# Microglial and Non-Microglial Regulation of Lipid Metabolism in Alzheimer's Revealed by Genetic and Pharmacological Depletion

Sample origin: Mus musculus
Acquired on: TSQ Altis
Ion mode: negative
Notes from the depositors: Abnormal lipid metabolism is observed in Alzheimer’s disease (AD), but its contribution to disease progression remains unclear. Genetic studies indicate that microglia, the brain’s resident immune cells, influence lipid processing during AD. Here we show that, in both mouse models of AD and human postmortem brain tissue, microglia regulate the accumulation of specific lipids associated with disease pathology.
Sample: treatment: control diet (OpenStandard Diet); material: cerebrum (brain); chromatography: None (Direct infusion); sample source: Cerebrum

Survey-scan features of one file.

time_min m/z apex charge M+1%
0.03 629.8 6.8e3 - -
0.04 715.8 1.4e4 - -
0.04 682.4 1.3e4 - -
0.04 897.7 1.2e4 - -
0.04 636.3 9.3e3 - -
0.05 601.0 2.0e4 - -
0.05 739.8 1.3e4 - -
0.05 980.2 1.3e4 - -
0.05 632.5 7.7e3 - -
0.07 945.7 2.1e4 - -
0.08 683.0 1.6e4 - -
0.08 822.4 1.6e4 - -
0.08 734.6 1.3e4 - -
0.08 964.0 1.2e4 - -
0.08 799.2 1.1e4 - -
0.09 627.2 1.5e4 - -
0.09 704.0 1.5e4 - -
0.09 717.8 1.4e4 - -
0.11 805.5 2.1e4 - -
0.11 773.4 1.9e4 - -
0.11 860.8 1.8e4 - -
0.11 742.1 1.5e4 - -
0.11 942.6 1.4e4 - -
0.11 996.0 1.4e4 - -
0.11 949.0 1.3e4 - -
0.11 745.0 1.3e4 - -
0.11 757.9 1.0e4 - -
0.11 651.7 6.9e3 - -
0.12 862.4 3.2e4 - -
0.12 960.8 1.7e4 - -
0.12 990.5 1.6e4 1 67
0.12 881.2 1.5e4 - -
0.12 661.1 1.5e4 - -
0.12 771.7 1.5e4 - -
0.12 647.3 1.4e4 - -
0.12 930.1 1.3e4 - -
0.12 660.1 1.2e4 - -
0.12 639.1 9.8e3 - -
0.12 999.6 6.2e3 - -
0.13 721.0 2.2e4 - -
